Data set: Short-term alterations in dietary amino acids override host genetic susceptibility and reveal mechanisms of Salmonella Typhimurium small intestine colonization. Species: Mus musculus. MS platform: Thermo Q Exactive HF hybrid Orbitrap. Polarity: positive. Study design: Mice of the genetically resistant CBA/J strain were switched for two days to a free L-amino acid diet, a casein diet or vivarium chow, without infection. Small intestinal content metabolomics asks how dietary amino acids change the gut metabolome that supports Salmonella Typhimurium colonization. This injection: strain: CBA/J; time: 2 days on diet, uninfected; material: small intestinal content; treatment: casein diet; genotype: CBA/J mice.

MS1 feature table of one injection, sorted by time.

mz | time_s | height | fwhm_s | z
300.2015 | 115 | 1.8e6 | 7 | 1
491.2530 | 115 | 6.2e5 | 5 | 1
239.1488 | 115 | 2.7e6 | 7 | 1
388.2538 | 115 | 9.5e5 | 8 | -
283.1750 | 116 | 6.7e5 | 7 | 1
245.1859 | 116 | 5.5e5 | 8 | -
245.1495 | 116 | 1.4e6 | 5 | -
212.1492 | 116 | 6.8e5 | 7 | -
476.3064 | 117 | 6.2e5 | 8 | -
74.0964 | 118 | 2.9e6 | 2 | -
362.1741 | 118 | 6.4e5 | 6 | 1
656.2744 | 119 | 9.1e5 | 8 | 1
400.2803 | 119 | 9.1e5 | 7 | 1
628.4051 | 120 | 7.9e5 | 8 | -
168.1230 | 120 | 7.4e5 | 7 | 1
594.3368 | 120 | 6.6e5 | 10 | -
151.0965 | 120 | 2.2e6 | 4 | 1
782.5688 | 120 | 1.6e6 | 12 | -
298.0966 | 121 | 1.2e6 | 7 | -
124.0586 | 121 | 2.8e6 | 3 | -
227.1389 | 121 | 9.9e5 | 6 | 1
233.0953 | 121 | 5.5e5 | 7 | -
74.0964 | 121 | 3.1e6 | 4 | -
783.5722 | 121 | 7.2e5 | 13 | -
79.0215 | 123 | 2.2e6 | 4 | -
529.2937 | 123 | 8.5e5 | 12 | -
546.3549 | 123 | 2.9e6 | 13 | 1
548.3707 | 123 | 3.0e6 | 12 | 1
545.3428 | 124 | 2.0e6 | 14 | -
279.1337 | 124 | 2.4e6 | 5 | -
184.0733 | 125 | 1.1e6 | 7 | -
79.0215 | 125 | 1.2e6 | 2 | -
485.2870 | 125 | 9.2e5 | 11 | 1
324.1915 | 125 | 7.4e5 | 5 | -
166.0862 | 125 | 1.4e6 | 5 | 1
536.3708 | 125 | 1.2e6 | 13 | -
536.3250 | 125 | 9.7e5 | 14 | 1
289.1391 | 125 | 8.2e5 | 6 | 1
539.3899 | 125 | 7.5e5 | 11 | -
518.3229 | 125 | 7.5e5 | 4 | -
120.0807 | 125 | 6.9e5 | 5 | -
123.0551 | 126 | 2.5e6 | 3 | -
534.3091 | 126 | 2.0e6 | 12 | 1
552.4025 | 126 | 1.5e6 | 9 | -
516.2999 | 126 | 1.4e6 | 10 | -
131.0905 | 126 | 8.6e5 | 13 | -
578.4177 | 126 | 8.0e5 | 8 | 1
342.2020 | 126 | 7.0e5 | 8 | -
538.3864 | 126 | 2.1e6 | 12 | -
434.1954 | 126 | 5.5e5 | 5 | -
192.0688 | 127 | 1.1e6 | 5 | 1
758.5688 | 128 | 3.6e6 | 16 | 1
144.0655 | 128 | 6.2e5 | 5 | -
511.3588 | 128 | 2.8e6 | 13 | 1
524.3930 | 128 | 7.6e5 | 5 | -
74.0963 | 128 | 3.0e6 | 3 | -
542.3237 | 128 | 1.2e6 | 15 | -
517.3211 | 128 | 5.5e5 | 11 | -
703.5743 | 128 | 2.2e6 | 10 | 1
496.3587 | 128 | 9.6e5 | 13 | -
471.3538 | 128 | 6.1e5 | 16 | 1
317.1341 | 129 | 1.2e6 | 6 | 1
496.3222 | 129 | 9.6e5 | 10 | -
231.1702 | 129 | 8.6e5 | 10 | -
466.3288 | 130 | 6.8e5 | 10 | -
147.0440 | 130 | 6.1e5 | 5 | -
700.3369 | 130 | 8.5e5 | 12 | -
425.3023 | 130 | 6.4e5 | 11 | 1
696.4284 | 130 | 6.3e5 | 8 | -
74.0963 | 130 | 3.0e6 | 2 | -
184.0733 | 130 | 1.6e6 | 8 | -
513.2991 | 131 | 3.8e6 | 11 | 1
124.0828 | 131 | 1.4e6 | 11 | -
508.3395 | 131 | 1.4e6 | 12 | -
784.5848 | 131 | 1.3e6 | 14 | -
538.4229 | 131 | 1.3e6 | 6 | 1
524.3941 | 131 | 8.7e5 | 4 | -
124.0842 | 131 | 6.7e5 | 12 | -
104.1070 | 131 | 5.6e5 | 11 | -
402.2847 | 131 | 9.3e5 | 8 | -
508.3758 | 131 | 6.8e5 | 11 | -
511.3947 | 131 | 5.4e5 | 8 | -
74.0964 | 132 | 3.2e6 | 7 | -
518.3231 | 132 | 2.4e6 | 8 | -
499.3478 | 132 | 1.3e6 | 11 | -
514.2655 | 132 | 9.4e5 | 8 | 1
785.5880 | 132 | 7.1e5 | 17 | -
997.5828 | 132 | 5.4e5 | 22 | 1
491.2496 | 133 | 6.7e5 | 7 | -
689.4591 | 133 | 5.9e5 | 7 | -
127.0501 | 133 | 1.3e6 | 7 | -
495.3272 | 133 | 9.8e5 | 11 | -
995.6350 | 133 | 6.3e5 | 9 | 1
482.3603 | 134 | 1.4e6 | 11 | -
628.4051 | 134 | 6.7e5 | 8 | -
510.3916 | 134 | 1.9e6 | 8 | -
494.3240 | 135 | 3.4e6 | 11 | -
456.2223 | 135 | 6.4e5 | 8 | -
592.3209 | 135 | 5.9e5 | 10 | -
496.3118 | 135 | 5.4e5 | 4 | -
102.1278 | 135 | 9.8e5 | 13 | -
231.1339 | 136 | 6.7e5 | 4 | -
593.3332 | 136 | 3.3e6 | 11 | -
332.2080 | 137 | 6.9e5 | 10 | -
594.3368 | 137 | 1.2e6 | 9 | -
556.2573 | 137 | 9.3e5 | 9 | -
591.3173 | 138 | 1.5e6 | 12 | -
522.2860 | 138 | 7.2e5 | 23 | -
468.1800 | 138 | 5.9e5 | 5 | -
331.2047 | 138 | 3.5e6 | 13 | -
522.3366 | 138 | 9.4e5 | 6 | -
139.0502 | 139 | 1.4e6 | 1 | -
481.3114 | 140 | 6.4e5 | 12 | -
92.0372 | 140 | 8.8e5 | 31 | -
217.1547 | 141 | 7.3e5 | 10 | -
502.3101 | 141 | 2.2e6 | 17 | -
561.3368 | 141 | 6.4e5 | 9 | 1
484.3300 | 141 | 8.7e5 | 11 | -
982.6234 | 141 | 8.5e5 | 8 | 1
517.3125 | 141 | 6.9e5 | 4 | -
981.6202 | 142 | 1.3e6 | 9 | -
1000.6033 | 143 | 3.3e6 | 13 | -
484.2891 | 143 | 8.9e5 | 19 | -
499.3198 | 143 | 6.6e5 | 23 | 1
498.2683 | 143 | 6.3e5 | 13 | -
1016.6270 | 143 | 5.9e5 | 10 | 1
580.3511 | 143 | 2.4e6 | 14 | -
480.3083 | 143 | 2.1e6 | 12 | -
502.2995 | 143 | 1.9e6 | 20 | -
468.3083 | 143 | 1.8e6 | 14 | -
121.0395 | 143 | 7.4e5 | 7 | -
1001.6061 | 144 | 1.2e6 | 16 | 1
469.3116 | 144 | 5.5e5 | 13 | -
1013.5793 | 144 | 2.2e6 | 15 | -
995.5688 | 144 | 2.0e6 | 11 | 1
638.3465 | 144 | 9.9e5 | 6 | 1
503.3030 | 144 | 6.2e5 | 11 | -
478.2925 | 144 | 6.8e5 | 14 | -
650.3894 | 144 | 6.7e5 | 11 | -
129.3305 | 144 | 5.7e5 | 17 | -
478.2621 | 144 | 6.9e5 | 16 | -
520.3294 | 145 | 8.2e5 | 17 | -
621.2652 | 145 | 6.8e5 | 5 | -
1014.5827 | 145 | 1.2e6 | 15 | 1
517.3125 | 145 | 5.8e5 | 4 | -
346.1970 | 146 | 7.8e5 | 7 | -
454.2926 | 146 | 3.3e6 | 13 | -
468.3447 | 146 | 2.4e6 | 8 | -
457.3381 | 146 | 1.6e6 | 14 | -
151.0754 | 146 | 7.1e5 | 9 | -
533.3158 | 146 | 3.1e6 | 19 | 1
1030.6059 | 146 | 8.8e5 | 14 | -
581.3545 | 146 | 7.1e5 | 17 | -
533.3054 | 147 | 2.7e6 | 18 | -
556.3301 | 147 | 7.9e5 | 13 | -
469.3480 | 147 | 6.7e5 | 9 | -
502.2549 | 147 | 1.0e6 | 9 | -
455.2959 | 147 | 7.5e5 | 12 | -
205.0642 | 149 | 1.1e6 | 14 | -
358.2698 | 149 | 3.5e6 | 12 | 1
420.1796 | 149 | 9.3e5 | 5 | -
656.3134 | 150 | 7.6e5 | 10 | -
176.0740 | 151 | 1.5e6 | 1 | -
810.6002 | 151 | 9.7e5 | 15 | 1
243.1339 | 151 | 7.9e5 | 7 | 1
375.1661 | 151 | 5.8e5 | 4 | 1
761.5881 | 151 | 6.2e5 | 14 | 1
317.1892 | 152 | 7.8e5 | 13 | -
760.5849 | 152 | 1.3e6 | 15 | -
455.3225 | 152 | 1.2e6 | 9 | -
457.2113 | 152 | 9.1e5 | 10 | 1
399.2236 | 153 | 7.9e5 | 9 | 1
504.3181 | 154 | 1.1e6 | 13 | -
560.3361 | 154 | 6.0e5 | 6 | -
907.5091 | 155 | 6.2e5 | 7 | -
925.5195 | 156 | 3.5e6 | 8 | 1
942.5461 | 156 | 1.6e6 | 8 | 1
761.3024 | 156 | 6.3e5 | 13 | -
159.0474 | 157 | 5.9e5 | 6 | -
177.0773 | 158 | 1.4e6 | 8 | 1
376.2267 | 160 | 1.0e6 | 13 | 1
74.0964 | 161 | 3.0e6 | 7 | -
555.3094 | 161 | 5.9e5 | 9 | 1
132.1019 | 162 | 8.0e5 | 2 | -
246.1699 | 162 | 3.3e6 | 3 | -
718.3765 | 162 | 5.5e5 | 7 | -
332.1814 | 162 | 2.0e6 | 5 | 1
392.2540 | 163 | 1.5e6 | 10 | 1
247.1652 | 163 | 6.0e5 | 12 | -
786.6002 | 163 | 2.1e6 | 30 | 1
483.3427 | 163 | 1.3e6 | 7 | 1
443.3226 | 163 | 1.1e6 | 14 | 1
92.0372 | 164 | 7.8e5 | 12 | -
466.3162 | 164 | 2.3e6 | 7 | 1
378.2385 | 164 | 2.2e6 | 9 | 1
136.0618 | 164 | 3.8e6 | 2 | -
630.4207 | 166 | 8.5e5 | 11 | -
374.1920 | 166 | 6.5e5 | 5 | 1
514.3598 | 166 | 7.7e5 | 14 | -
536.2649 | 167 | 9.4e5 | 11 | -
